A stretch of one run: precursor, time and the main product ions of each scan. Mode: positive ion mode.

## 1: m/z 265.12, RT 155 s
Peak m/z,Abund
178.145,0.041
179.052,0.073
192.021,0.031
193.197,0.048
203.147,0.047
205.058,0.071
206.047,0.031
219.066,0.132
220.086,0.087
221.219,0.105
222.090,0.025
223.109,0.027
229.135,0.074
230.191,0.028
234.289,0.039
237.106,0.048
242.165,0.034
244.043,0.031
247.055,1.000
248.045,0.201
250.139,0.024
255.854,0.048

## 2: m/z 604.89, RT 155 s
Peak m/z,Abund
458.028,0.050
480.239,0.053
486.222,0.047
516.080,0.087
520.337,0.095
524.282,0.055
527.145,0.058
531.743,0.059
542.876,0.057
545.177,0.092
559.024,0.075
560.241,0.192
561.040,0.137
561.544,0.048
568.114,0.179
569.050,0.267
572.139,0.054
586.170,0.987
587.195,1.000
588.359,0.124
595.308,0.094
596.262,0.050

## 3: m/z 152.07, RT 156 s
Peak m/z,Abund
82.951,0.350
89.946,0.022
107.010,0.040
108.958,0.064
109.921,1.000
110.947,0.191
111.997,0.055
123.978,0.413
125.117,0.059
131.120,0.046
133.991,0.665
135.006,0.193

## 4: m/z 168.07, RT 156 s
Peak m/z,Abund
95.927,0.031
97.970,0.037
107.956,0.038
109.026,0.050
109.973,0.049
111.039,0.022
112.091,0.075
121.941,0.046
123.124,0.023
123.935,0.068
125.025,0.023
125.949,1.000
126.882,0.047
133.134,0.023
136.041,0.024
137.822,0.045
138.945,0.334
139.911,0.702
141.117,0.030
149.940,0.590
150.963,0.131
159.092,0.028

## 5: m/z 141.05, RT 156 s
Peak m/z,Abund
60.012,0.023
70.883,0.024
79.928,0.021
80.973,0.032
83.067,0.025
84.915,0.093
85.936,0.046
95.039,0.177
96.085,0.042
97.043,0.088
97.956,0.217
99.031,0.287
100.061,0.047
108.895,0.430
112.044,0.041
113.043,0.264
122.877,1.000
123.950,0.169
132.005,0.047

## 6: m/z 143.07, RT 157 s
Peak m/z,Abund
72.909,0.021
82.882,0.114
87.077,0.047
97.010,0.167
98.031,0.069
98.868,0.071
100.014,0.082
101.053,0.109
101.888,0.374
110.910,0.169
115.062,0.144
115.987,0.020
119.994,0.053
124.873,1.000
126.048,0.105
134.048,0.050

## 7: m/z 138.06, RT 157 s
Peak m/z,Abund
55.960,0.022
57.899,0.037
68.885,0.048
82.062,0.178
82.923,0.037
95.949,1.000
97.018,0.191
105.904,0.036
107.965,0.052
108.898,0.043
110.051,0.509
110.951,0.132
115.012,0.115
119.909,0.730
121.062,0.298
121.950,0.027
128.896,0.181

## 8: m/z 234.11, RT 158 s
Peak m/z,Abund
92.948,0.038
110.010,0.087
118.981,0.057
147.071,0.076
150.035,0.055
152.118,0.044
168.129,0.045
172.169,0.039
174.098,0.154
176.071,0.050
178.033,0.118
188.050,0.144
190.146,0.077
190.985,0.059
191.981,0.114
196.046,1.000
198.140,0.069
205.101,0.044
206.008,0.154
210.877,0.038
216.046,0.736
216.957,0.139

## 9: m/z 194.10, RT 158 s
Peak m/z,Abund
94.079,0.068
108.012,0.058
110.000,0.039
121.109,0.036
133.904,0.060
135.042,0.132
137.940,0.338
148.035,0.214
149.073,0.079
150.001,0.129
151.036,0.054
151.994,0.189
152.889,0.201
158.119,0.047
159.066,0.038
162.026,0.225
163.025,0.076
166.061,0.290
176.013,1.000
176.992,0.319
179.012,0.494
184.962,0.084

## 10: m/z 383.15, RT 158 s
Peak m/z,Abund
268.069,0.021
295.214,0.046
309.870,0.024
317.179,0.020
319.092,0.035
321.144,0.064
322.054,0.048
323.144,0.037
324.139,0.030
329.231,0.024
337.101,0.094
338.105,0.064
339.260,0.158
341.165,0.045
347.212,0.175
348.115,0.024
353.054,0.021
361.115,0.028
365.103,1.000
366.031,0.197
374.296,0.036

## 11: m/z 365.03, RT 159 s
Peak m/z,Abund
133.964,0.051
165.067,0.093
179.985,0.199
193.181,0.050
204.189,0.050
237.153,0.133
285.202,0.050
291.222,0.052
302.028,0.101
303.103,0.091
304.125,0.081
305.155,0.076
318.228,0.086
319.069,0.452
320.038,0.499
321.102,0.206
328.139,0.061
329.090,0.166
337.083,0.056
346.133,0.622
347.049,1.000
348.066,0.303

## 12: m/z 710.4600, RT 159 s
Peak m/z,Abund
273.313,0.041
357.156,0.038
413.976,0.042
507.487,0.049
550.076,0.051
580.136,0.057
601.989,0.052
610.276,0.061
634.757,0.046
637.688,0.038
646.107,0.057
649.251,0.062
664.248,0.045
665.047,0.074
665.778,0.056
666.300,0.093
674.176,0.106
687.959,0.038
692.038,1.000
693.132,0.256
700.736,0.053
701.243,0.190

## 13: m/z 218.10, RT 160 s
Peak m/z,Abund
125.944,0.124
137.943,0.118
144.127,0.058
148.074,0.052
152.132,0.044
154.957,0.043
158.083,0.115
159.954,0.061
167.903,0.474
171.991,0.252
174.092,0.275
175.034,0.110
176.071,0.110
185.999,0.311
188.078,0.050
189.073,0.085
190.032,0.243
194.808,0.106
199.951,1.000
201.008,0.274
202.912,0.071
208.880,0.048

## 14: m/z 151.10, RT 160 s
Peak m/z,Abund
62.950,0.045
95.061,0.027
105.898,0.021
106.921,0.174
108.934,0.068
109.991,0.156
123.028,0.096
132.920,1.000
133.934,0.046

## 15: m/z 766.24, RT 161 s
Peak m/z,Abund
360.127,0.061
392.341,0.062
423.950,0.101
439.533,0.062
478.399,0.083
522.168,0.091
557.322,0.182
660.961,0.066
693.075,0.150
703.262,0.060
704.058,0.082
707.309,0.149
712.159,0.063
713.082,0.128
721.284,0.148
722.226,0.227
730.097,0.400
730.949,0.109
737.711,0.114
747.529,0.312
748.193,1.000
748.940,0.151

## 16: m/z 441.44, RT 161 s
Peak m/z,Abund
325.212,0.040
326.222,0.028
354.230,0.030
361.102,0.047
377.082,0.030
378.210,0.028
379.228,0.078
380.224,0.061
381.197,0.028
381.952,0.054
395.090,0.105
396.090,0.065
397.139,0.180
398.161,0.112
404.985,0.129
406.103,0.093
409.964,0.043
423.053,1.000
424.104,0.645
425.151,0.033
431.708,0.034
432.350,0.028

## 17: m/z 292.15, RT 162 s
Peak m/z,Abund
203.093,0.043
204.160,0.034
215.982,0.047
219.099,0.036
228.050,0.095
230.096,0.090
231.046,0.097
232.049,0.091
232.939,0.080
246.059,0.229
247.093,0.056
248.098,0.171
249.151,0.037
250.117,0.033
256.128,0.061
257.068,0.079
263.270,0.043
264.129,0.057
273.248,0.096
274.043,1.000
275.043,0.390
282.776,0.051

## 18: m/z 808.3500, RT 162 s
Peak m/z,Abund
382.191,0.024
452.146,0.023
462.011,0.031
516.013,0.038
535.667,0.034
605.308,0.418
630.334,0.027
639.916,0.025
700.989,0.073
704.259,0.023
710.180,0.057
713.286,0.022
719.386,0.036
746.057,0.024
750.557,0.036
763.695,0.051
764.267,0.073
772.241,0.073
776.657,0.022
777.821,0.034
790.161,1.000
791.261,0.046

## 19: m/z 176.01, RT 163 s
Peak m/z,Abund
81.999,0.023
101.011,0.050
102.897,0.044
115.963,0.085
119.965,0.027
129.966,0.151
133.038,0.083
133.954,0.069
135.027,0.093
142.896,0.026
144.028,0.036
146.182,0.041
147.067,0.038
147.987,0.254
148.901,0.089
152.994,0.033
157.158,0.184
157.938,1.000
158.973,0.561
161.169,0.037
166.130,0.038
167.218,0.073

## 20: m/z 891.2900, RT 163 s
Peak m/z,Abund
395.132,0.169
508.142,0.177
524.927,0.161
540.952,0.227
553.225,0.250
652.230,0.159
674.079,0.216
679.169,0.158
687.049,0.176
745.049,0.345
791.556,0.205
811.290,0.376
815.237,0.231
828.994,0.225
837.466,0.188
842.104,0.247
845.250,0.192
847.252,0.539
855.353,0.271
872.174,0.747
873.178,1.000
881.694,0.239

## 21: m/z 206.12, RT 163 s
Peak m/z,Abund
119.986,0.023
123.085,0.031
124.024,0.048
133.073,0.025
136.032,0.030
145.999,0.066
146.990,0.065
148.098,0.046
149.999,0.049
159.987,0.278
160.995,0.061
162.162,0.074
163.066,0.044
163.999,0.121
170.008,0.034
177.151,0.026
178.084,0.211
178.952,0.025
187.978,1.000
189.005,0.106
190.889,0.029
196.983,0.090

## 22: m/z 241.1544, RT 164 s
Peak m/z,Abund
83.909,0.207
98.054,0.051
125.960,0.059
128.073,0.220
144.096,0.171
152.160,0.034
155.105,0.053
167.986,0.052
177.893,0.040
179.077,0.046
181.085,0.133
182.036,0.068
195.116,0.376
196.047,0.947
197.052,0.093
199.079,0.036
200.079,0.030
205.107,0.068
209.197,0.036
213.090,0.190
223.003,1.000
224.071,0.172

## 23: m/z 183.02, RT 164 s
Peak m/z,Abund
137.051,0.035
141.893,0.187
154.988,0.039
159.903,1.000
164.966,0.196
165.952,0.025

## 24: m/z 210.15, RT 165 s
Peak m/z,Abund
110.042,0.045
124.095,0.045
135.903,0.056
137.062,0.036
138.017,0.047
138.909,0.032
150.031,0.292
151.056,0.051
152.007,0.044
153.994,0.038
164.054,0.212
165.025,0.063
166.058,0.146
168.074,0.129
174.020,0.045
181.999,0.204
183.029,0.037
192.011,1.000
193.014,0.218
193.956,0.034
195.148,0.031
200.871,0.056

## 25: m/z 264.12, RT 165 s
Peak m/z,Abund
174.076,0.033
178.032,0.057
181.979,0.038
187.974,0.039
190.107,0.050
192.161,0.040
200.083,0.035
202.180,0.087
204.053,0.113
205.052,0.061
206.073,0.046
218.111,0.187
218.960,0.050
220.157,0.317
221.115,0.048
222.102,0.033
228.024,0.088
229.061,0.055
236.150,0.059
246.050,1.000
247.111,0.168
254.776,0.066

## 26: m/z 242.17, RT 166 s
Peak m/z,Abund
85.040,0.031
128.134,0.029
129.090,0.025
139.992,0.035
156.086,0.033
163.918,0.032
167.982,0.109
178.119,0.046
180.085,0.037
182.006,1.000
183.038,0.048
184.084,0.050
194.208,0.039
196.044,0.145
197.072,0.131
198.096,0.069
200.054,0.051
206.036,0.089
213.988,0.091
224.022,0.980
224.972,0.126
232.843,0.082

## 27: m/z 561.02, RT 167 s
Peak m/z,Abund
309.266,0.043
480.185,0.064
481.181,0.070
488.135,0.056
496.329,0.053
497.016,0.052
498.183,0.067
499.156,0.058
499.841,0.074
505.802,0.044
515.207,0.117
516.275,0.272
517.236,0.294
524.245,0.130
525.077,0.243
526.229,0.089
528.226,0.068
541.549,0.141
542.135,0.919
543.077,1.000
543.996,0.195
552.232,0.052

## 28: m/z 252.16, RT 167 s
Peak m/z,Abund
135.971,0.133
137.967,0.040
139.982,0.041
151.946,0.049
164.122,0.049
166.061,0.129
174.010,0.074
179.997,0.049
188.007,0.071
189.971,0.050
192.045,0.201
193.058,0.043
194.038,0.053
206.044,0.165
208.168,0.209
216.139,0.080
217.108,0.058
220.178,0.077
224.198,0.106
234.008,1.000
235.038,0.145
242.819,0.053

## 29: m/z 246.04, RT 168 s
Peak m/z,Abund
140.066,0.051
141.094,0.040
144.941,0.052
168.092,0.023
176.065,0.030
184.030,0.031
185.000,0.023
185.993,0.058
199.046,0.030
200.038,0.198
201.068,0.069
201.971,0.085
203.119,0.075
203.955,0.035
209.997,0.059
214.066,0.055
215.087,0.047
217.076,0.032
218.048,0.054
227.058,0.079
228.017,1.000
229.001,0.104

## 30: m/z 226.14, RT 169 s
Peak m/z,Abund
99.912,0.052
108.961,0.052
125.895,0.032
136.145,0.023
138.133,0.025
150.126,0.053
151.128,0.032
152.064,0.042
166.041,0.047
166.991,0.027
168.106,0.040
180.100,0.201
182.024,0.052
184.074,0.055
190.111,0.049
191.103,0.026
194.195,0.037
196.097,0.022
198.060,0.071
208.002,1.000
209.144,0.156
216.756,0.043

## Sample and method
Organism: Spheciospongia vesparium
Acquired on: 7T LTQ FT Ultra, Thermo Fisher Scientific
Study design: Dissolved organic matter in reef seawater was profiled to test how sponge metabolism changes its composition. Seawater entering (inhalant) and exiting (exhalent) two Caribbean sponge species was compared with off reef seawater.
Run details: treatment: exhalent seawater; method: reverse phase LC, positive ESI, FT-ICR; material: seawater dissolved organic matter extract; setting: near-shore hard bottom reef
Study: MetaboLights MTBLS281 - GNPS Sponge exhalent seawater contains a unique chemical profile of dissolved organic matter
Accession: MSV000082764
